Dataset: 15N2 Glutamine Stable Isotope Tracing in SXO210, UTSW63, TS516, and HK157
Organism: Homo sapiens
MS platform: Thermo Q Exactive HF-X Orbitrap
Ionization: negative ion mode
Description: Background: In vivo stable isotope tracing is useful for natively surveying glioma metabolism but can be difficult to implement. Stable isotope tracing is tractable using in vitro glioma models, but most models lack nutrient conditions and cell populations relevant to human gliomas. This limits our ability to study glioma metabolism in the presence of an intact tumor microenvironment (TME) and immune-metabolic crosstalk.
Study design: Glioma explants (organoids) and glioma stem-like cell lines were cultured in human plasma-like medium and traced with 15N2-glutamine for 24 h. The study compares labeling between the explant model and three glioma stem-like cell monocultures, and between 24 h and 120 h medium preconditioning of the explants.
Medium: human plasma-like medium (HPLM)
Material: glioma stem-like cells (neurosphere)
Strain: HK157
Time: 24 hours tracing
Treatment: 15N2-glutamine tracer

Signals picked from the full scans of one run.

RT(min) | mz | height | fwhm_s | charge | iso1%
8.93 | 167.997 | 1.7e6 | 6 | 1 | 2
8.93 | 291.083 | 1.4e6 | 7 | 1 | 8
8.95 | 78.959 | 5.5e6 | 7 | - | -
8.95 | 101.061 | 2.0e6 | 49 | - | -
8.97 | 73.029 | 1.4e6 | 3 | - | -
8.97 | 352.997 | 1.4e6 | 9 | 1 | 14
8.99 | 96.970 | 1.5e6 | 8 | - | -
8.99 | 194.013 | 1.0e6 | 7 | 1 | 4
9.01 | 172.958 | 1.6e6 | 7 | - | -
9.03 | 348.001 | 1.8e6 | 11 | 1 | 11
9.05 | 94.981 | 1.4e6 | 7 | 1 | 3
9.09 | 165.019 | 2.2e6 | 5 | - | -
9.09 | 172.958 | 2.1e6 | 5 | - | -
9.09 | 229.048 | 1.8e6 | 5 | - | -
9.09 | 208.934 | 8.1e5 | 33 | - | -
9.10 | 117.019 | 1.2e6 | 8 | 1 | 4
9.14 | 147.030 | 1.7e6 | 8 | 1 | 5
9.16 | 165.019 | 2.1e6 | 18 | - | -
9.20 | 259.022 | 1.4e7 | 8 | 1 | 6
9.20 | 73.029 | 1.7e6 | 28 | 1 | 2
9.20 | 115.999 | 8.6e5 | 12 | - | -
9.22 | 160.025 | 1.9e6 | 7 | 1 | 5
9.22 | 261.072 | 8.0e5 | 11 | 1 | 9
9.22 | 341.025 | 7.8e5 | 8 | 1 | 8
9.32 | 96.970 | 8.3e5 | 12 | - | -
9.34 | 172.958 | 2.2e6 | 21 | - | -
9.34 | 94.981 | 1.8e6 | 5 | - | -
9.38 | 229.048 | 2.1e7 | 7 | - | -
9.40 | 168.989 | 9.6e6 | 27 | - | -
9.40 | 212.021 | 1.8e6 | 12 | - | -
9.44 | 141.017 | 2.8e6 | 34 | - | -
9.44 | 230.051 | 2.3e6 | 14 | 1 | 4
9.44 | 165.019 | 1.6e6 | 14 | - | -
9.44 | 185.010 | 8.9e5 | 14 | - | -
9.46 | 133.014 | 4.1e6 | 4 | - | -
9.46 | 212.021 | 2.0e6 | 12 | - | -
9.48 | 73.029 | 1.6e6 | 13 | - | -
9.53 | 115.003 | 1.8e6 | 6 | - | -
9.55 | 133.014 | 2.0e7 | 8 | 1 | 4
9.59 | 73.029 | 1.4e6 | 8 | - | -
9.61 | 185.010 | 9.2e5 | 12 | - | -
9.65 | 136.015 | 1.1e6 | 65 | - | -
9.69 | 172.958 | 2.5e6 | 8 | - | -
9.69 | 165.019 | 1.4e6 | 7 | - | -
9.73 | 73.029 | 1.5e6 | 6 | - | -
9.75 | 168.989 | 9.5e6 | 11 | - | -
9.79 | 141.017 | 2.8e6 | 27 | - | -
9.81 | 229.048 | 3.2e6 | 36 | - | -
9.81 | 172.958 | 2.6e6 | 25 | - | -
9.81 | 73.029 | 1.6e6 | 5 | - | -
9.81 | 165.019 | 1.4e6 | 7 | - | -
9.87 | 119.035 | 2.6e6 | 6 | - | -
9.87 | 73.029 | 1.5e6 | 19 | - | -
9.87 | 185.010 | 9.1e5 | 13 | - | -
10.00 | 505.988 | 1.5e6 | 14 | - | -
10.04 | 185.010 | 8.8e5 | 12 | - | -
10.14 | 73.029 | 1.5e6 | 6 | - | -
10.16 | 141.017 | 2.8e6 | 16 | - | -
10.18 | 168.989 | 8.4e6 | 27 | - | -
10.22 | 172.958 | 2.6e6 | 15 | - | -
10.26 | 119.035 | 2.4e6 | 8 | - | -
10.32 | 215.033 | 8.3e5 | 22 | 1 | 7
10.34 | 165.019 | 1.2e6 | 11 | - | -
10.38 | 96.960 | 2.4e6 | 4 | - | -
10.41 | 303.083 | 5.4e6 | 6 | 1 | 10
10.41 | 285.073 | 3.2e6 | 6 | 1 | 9
10.41 | 88.988 | 3.1e6 | 6 | 1 | 2
10.41 | 73.029 | 1.5e6 | 23 | - | -
10.41 | 304.080 | 1.0e6 | 6 | 1 | 11
10.41 | 288.949 | 9.6e5 | 7 | - | -
10.43 | 96.960 | 2.9e7 | 3 | 1 | 0
10.45 | 168.989 | 9.0e6 | 15 | - | -
10.45 | 401.050 | 4.7e6 | 6 | 1 | 9
10.45 | 402.047 | 8.3e5 | 7 | 1 | 3
10.47 | 96.960 | 4.5e7 | 6 | 1 | 0
10.47 | 194.927 | 9.3e6 | 5 | - | -
10.47 | 174.937 | 2.9e6 | 6 | - | -
10.47 | 216.909 | 2.4e6 | 7 | - | -
10.47 | 118.942 | 8.4e5 | 9 | - | -
10.47 | 232.883 | 8.1e5 | 7 | - | -
10.49 | 96.960 | 4.2e7 | 8 | 1 | 0
10.49 | 252.914 | 2.3e6 | 7 | - | -
10.51 | 291.083 | 9.0e5 | 5 | 1 | 9
10.53 | 194.906 | 9.1e5 | 18 | - | -
10.57 | 165.019 | 1.1e6 | 22 | - | -
10.63 | 229.048 | 2.0e6 | 36 | - | -
10.63 | 73.029 | 1.6e6 | 13 | - | -
10.65 | 141.017 | 2.9e6 | 32 | - | -
10.65 | 172.958 | 2.7e6 | 9 | - | -
10.69 | 94.981 | 1.7e6 | 45 | - | -
10.73 | 136.015 | 8.9e5 | 14 | - | -
10.81 | 73.029 | 1.4e6 | 5 | - | -
10.81 | 194.906 | 9.3e5 | 5 | - | -
10.90 | 73.029 | 1.5e6 | 7 | - | -
10.94 | 215.033 | 8.0e5 | 93 | - | -
10.98 | 191.020 | 2.8e6 | 6 | 1 | 7
10.98 | 116.928 | 1.1e6 | 8 | - | -
11.00 | 168.989 | 8.3e6 | 18 | - | -
11.08 | 168.989 | 7.7e6 | 5 | - | -
11.08 | 194.906 | 1.7e6 | 16 | - | -
11.08 | 116.928 | 1.6e6 | 6 | - | -
11.14 | 172.958 | 2.3e6 | 8 | - | -
11.16 | 229.048 | 1.7e6 | 8 | - | -
11.16 | 240.870 | 8.5e5 | 5 | - | -
11.18 | 73.029 | 1.5e6 | 6 | - | -
11.22 | 194.906 | 3.1e6 | 8 | - | -
11.22 | 240.871 | 1.5e6 | 8 | - | -
11.22 | 238.870 | 1.0e6 | 7 | - | -
11.22 | 237.871 | 9.0e5 | 11 | - | -
11.22 | 234.872 | 8.4e5 | 11 | - | -
11.25 | 73.029 | 1.6e6 | 13 | - | -
11.25 | 94.981 | 1.3e6 | 9 | 1 | 2
11.29 | 168.989 | 8.6e6 | 13 | - | -
11.29 | 172.958 | 2.1e6 | 5 | - | -
11.31 | 229.048 | 1.5e6 | 7 | - | -
11.33 | 194.906 | 3.7e6 | 11 | - | -
11.41 | 73.029 | 1.5e6 | 12 | - | -
11.45 | 229.048 | 1.5e6 | 106 | - | -
11.47 | 116.928 | 3.2e6 | 9 | - | -
11.51 | 172.958 | 2.3e6 | 29 | - | -
11.53 | 73.029 | 1.6e6 | 15 | - | -
11.55 | 168.989 | 8.2e6 | 29 | - | -
11.57 | 136.015 | 7.9e5 | 81 | - | -
11.59 | 165.019 | 8.9e5 | 61 | - | -
11.65 | 194.906 | 5.1e6 | 16 | - | -
11.68 | 116.928 | 4.8e6 | 21 | - | -
11.70 | 179.014 | 1.0e6 | 27 | - | -
11.76 | 73.029 | 1.5e6 | 6 | - | -
11.82 | 172.958 | 2.1e6 | 16 | - | -
11.82 | 73.029 | 1.6e6 | 4 | - | -
11.84 | 168.989 | 7.9e6 | 9 | - | -
11.84 | 116.928 | 5.3e6 | 13 | - | -
11.92 | 141.017 | 3.1e6 | 30 | - | -
11.94 | 272.883 | 1.2e6 | 36 | - | -
11.94 | 195.906 | 1.0e6 | 35 | - | -
12.02 | 119.035 | 2.9e6 | 9 | - | -
12.04 | 141.017 | 3.0e6 | 6 | - | -
12.04 | 73.029 | 1.6e6 | 5 | - | -
12.04 | 179.014 | 1.3e6 | 16 | - | -
12.06 | 117.928 | 1.0e6 | 7 | - | -
12.09 | 194.906 | 1.1e7 | 16 | - | -
12.09 | 172.958 | 1.6e6 | 14 | - | -
12.11 | 116.928 | 1.2e7 | 5 | - | -
12.13 | 141.017 | 3.0e6 | 13 | - | -
12.13 | 73.029 | 1.6e6 | 19 | - | -
12.15 | 116.928 | 1.3e7 | 11 | - | -
12.15 | 195.906 | 2.0e6 | 27 | 1 | 9
12.17 | 117.928 | 1.3e6 | 21 | 1 | 6
12.19 | 194.906 | 1.2e7 | 9 | 1 | 0
12.19 | 272.883 | 2.3e6 | 19 | - | -
12.19 | 156.991 | 7.7e5 | 7 | - | -
12.31 | 194.906 | 1.1e7 | 7 | 1 | 1
12.31 | 272.883 | 2.0e6 | 16 | - | -
12.31 | 73.029 | 1.5e6 | 7 | - | -
12.37 | 119.035 | 3.2e6 | 21 | - | -
12.43 | 194.906 | 7.0e6 | 19 | - | -
12.50 | 141.017 | 3.0e6 | 29 | - | -
12.52 | 73.029 | 1.5e6 | 16 | - | -
12.62 | 221.024 | 9.5e5 | 73 | - | -
12.64 | 172.958 | 2.0e6 | 41 | - | -
12.66 | 116.928 | 4.2e6 | 15 | - | -
12.66 | 119.035 | 2.5e6 | 6 | - | -
12.72 | 194.906 | 4.3e6 | 4 | - | -
12.74 | 168.989 | 8.1e6 | 54 | - | -
12.74 | 73.029 | 1.3e6 | 5 | - | -
12.74 | 137.003 | 8.9e5 | 70 | - | -
12.78 | 73.029 | 1.5e6 | 8 | - | -
12.78 | 165.019 | 8.6e5 | 11 | - | -
12.80 | 194.906 | 5.1e6 | 14 | 1 | 1
12.83 | 191.020 | 2.2e6 | 8 | 1 | 5
12.85 | 320.062 | 3.7e6 | 9 | 1 | 11
12.85 | 302.051 | 2.1e6 | 9 | 1 | 12
12.85 | 406.902 | 1.4e6 | 129 | 1 | 19
12.89 | 194.906 | 4.5e6 | 15 | - | -
12.93 | 73.029 | 1.5e6 | 5 | - | -
12.93 | 165.019 | 9.7e5 | 27 | - | -
12.97 | 73.029 | 1.5e6 | 7 | - | -
13.07 | 73.029 | 1.6e6 | 21 | - | -
13.09 | 172.958 | 2.0e6 | 16 | - | -
13.11 | 221.024 | 1.1e6 | 30 | - | -
13.17 | 137.003 | 1.1e6 | 26 | - | -
13.22 | 141.017 | 2.9e6 | 29 | - | -
13.24 | 73.029 | 1.5e6 | 11 | - | -
13.24 | 137.003 | 1.2e6 | 7 | - | -
13.32 | 229.048 | 1.0e6 | 74 | - | -
13.34 | 101.061 | 1.7e6 | 19 | - | -
13.34 | 73.029 | 1.5e6 | 6 | - | -
13.34 | 165.019 | 9.0e5 | 5 | - | -
13.34 | 191.019 | 8.9e5 | 7 | - | -
13.38 | 73.029 | 1.5e6 | 15 | - | -
13.44 | 168.989 | 7.6e6 | 23 | - | -
13.46 | 165.019 | 8.9e5 | 16 | - | -
13.48 | 194.906 | 2.7e6 | 12 | - | -
13.57 | 172.958 | 2.1e6 | 23 | - | -
13.59 | 137.003 | 1.2e6 | 19 | - | -
13.63 | 73.029 | 1.5e6 | 5 | - | -
13.69 | 191.020 | 1.2e6 | 19 | - | -
13.71 | 194.906 | 2.7e6 | 22 | 1 | 1
13.71 | 172.958 | 2.0e6 | 15 | - | -
13.71 | 165.019 | 9.2e5 | 27 | - | -
13.73 | 73.029 | 1.5e6 | 7 | - | -
13.75 | 168.989 | 7.6e6 | 29 | - | -
13.77 | 101.061 | 1.7e6 | 11 | - | -
13.77 | 221.024 | 1.4e6 | 36 | - | -
13.77 | 191.020 | 1.2e6 | 5 | - | -
13.85 | 73.029 | 1.6e6 | 8 | - | -
13.89 | 172.958 | 1.8e6 | 8 | - | -
14.00 | 194.906 | 2.2e6 | 8 | - | -
14.00 | 172.958 | 1.8e6 | 11 | - | -
14.00 | 73.029 | 1.5e6 | 9 | - | -
14.02 | 191.020 | 1.2e6 | 19 | - | -
14.14 | 168.989 | 7.2e6 | 11 | - | -
14.18 | 172.958 | 1.9e6 | 8 | - | -
14.18 | 165.019 | 9.6e5 | 26 | - | -
14.20 | 179.014 | 2.4e6 | 125 | 1 | 4
14.20 | 194.906 | 2.2e6 | 7 | - | -
14.20 | 191.020 | 1.3e6 | 7 | - | -
14.22 | 119.035 | 3.1e6 | 37 | - | -
14.24 | 101.061 | 1.7e6 | 11 | - | -
14.24 | 73.029 | 1.6e6 | 5 | - | -
14.24 | 221.025 | 1.5e6 | 34 | - | -
14.28 | 141.017 | 3.1e6 | 13 | - | -
14.30 | 179.014 | 2.5e6 | 19 | - | -
14.30 | 101.061 | 1.7e6 | 18 | - | -
14.31 | 194.906 | 2.1e6 | 9 | - | -
14.31 | 172.958 | 1.7e6 | 5 | - | -
14.31 | 328.925 | 1.2e6 | 162 | - | -
14.37 | 73.029 | 1.6e6 | 7 | - | -
14.37 | 137.003 | 1.4e6 | 48 | - | -
14.41 | 73.029 | 1.4e6 | 5 | - | -
14.43 | 221.025 | 1.5e6 | 11 | - | -
14.45 | 73.029 | 1.5e6 | 6 | - | -
14.49 | 194.906 | 2.1e6 | 6 | - | -
14.49 | 172.958 | 1.8e6 | 11 | - | -
14.49 | 137.003 | 1.4e6 | 7 | - | -
14.49 | 191.020 | 1.3e6 | 18 | - | -
14.51 | 141.017 | 3.1e6 | 14 | - | -
14.53 | 73.029 | 1.4e6 | 4 | - | -
14.63 | 168.989 | 5.6e7 | 6 | - | -
14.68 | 169.031 | 1.4e6 | 5 | - | -
14.68 | 168.948 | 1.3e6 | 7 | - | -
14.70 | 239.059 | 2.5e6 | 9 | - | -
14.72 | 168.947 | 8.6e5 | 7 | - | -
14.78 | 168.985 | 1.2e6 | 20 | - | -
14.78 | 168.983 | 9.9e5 | 11 | - | -
14.80 | 384.971 | 1.3e8 | 18 | 1 | 8
14.80 | 234.981 | 8.7e6 | 17 | 1 | 4
14.80 | 169.992 | 3.5e6 | 13 | - | -
14.80 | 239.059 | 3.3e6 | 7 | 1 | 5
14.80 | 223.028 | 2.7e6 | 17 | - | -
14.80 | 169.030 | 1.7e6 | 6 | 1 | 3
14.80 | 168.947 | 1.5e6 | 9 | 1 | 3
14.80 | 168.985 | 1.0e6 | 12 | - | -
14.80 | 165.986 | 8.2e5 | 21 | - | -
14.82 | 101.061 | 8.7e5 | 14 | - | -
14.82 | 168.993 | 8.5e5 | 37 | - | -
14.82 | 168.992 | 8.5e5 | 14 | - | -
14.97 | 168.989 | 9.0e7 | 7 | - | -
15.03 | 169.030 | 1.5e6 | 9 | - | -
15.05 | 385.111 | 1.1e6 | 10 | - | -
15.07 | 168.989 | 1.1e8 | 6 | 1 | 3
15.09 | 384.957 | 8.7e5 | 23 | - | -
15.11 | 384.828 | 8.5e5 | 9 | - | -
15.15 | 169.030 | 1.1e6 | 7 | - | -
15.17 | 168.948 | 1.2e6 | 13 | - | -
15.32 | 94.980 | 2.8e6 | 5 | - | -
15.46 | 168.989 | 1.2e8 | 16 | 1 | 3
15.46 | 234.981 | 6.5e6 | 23 | - | -
15.46 | 94.980 | 6.0e6 | 12 | - | -
15.46 | 163.061 | 1.6e6 | 17 | 1 | 7
15.46 | 239.059 | 1.3e6 | 6 | - | -
15.46 | 223.028 | 1.2e6 | 6 | 1 | 10
15.46 | 385.112 | 1.1e6 | 13 | - | -
15.46 | 384.831 | 1.0e6 | 31 | 1 | 7
15.46 | 384.985 | 9.3e5 | 55 | - | -
15.46 | 384.957 | 9.1e5 | 15 | - | -
15.46 | 73.029 | 8.9e5 | 6 | - | -
15.48 | 101.061 | 2.2e6 | 5 | - | -
15.48 | 155.001 | 1.2e6 | 14 | - | -
15.50 | 385.108 | 8.0e5 | 7 | - | -
15.51 | 168.948 | 1.5e6 | 7 | 1 | 3
15.51 | 83.025 | 1.4e6 | 9 | - | -
15.53 | 221.024 | 2.0e6 | 10 | - | -
15.53 | 106.041 | 9.7e5 | 9 | 1 | 4
15.53 | 76.970 | 9.7e5 | 6 | - | -
15.53 | 141.017 | 8.3e5 | 12 | - | -
15.55 | 94.980 | 6.3e6 | 3 | - | -
15.55 | 101.061 | 2.9e6 | 4 | 1 | 6
15.55 | 163.061 | 1.5e6 | 4 | - | -
15.55 | 87.045 | 9.1e5 | 9 | - | -
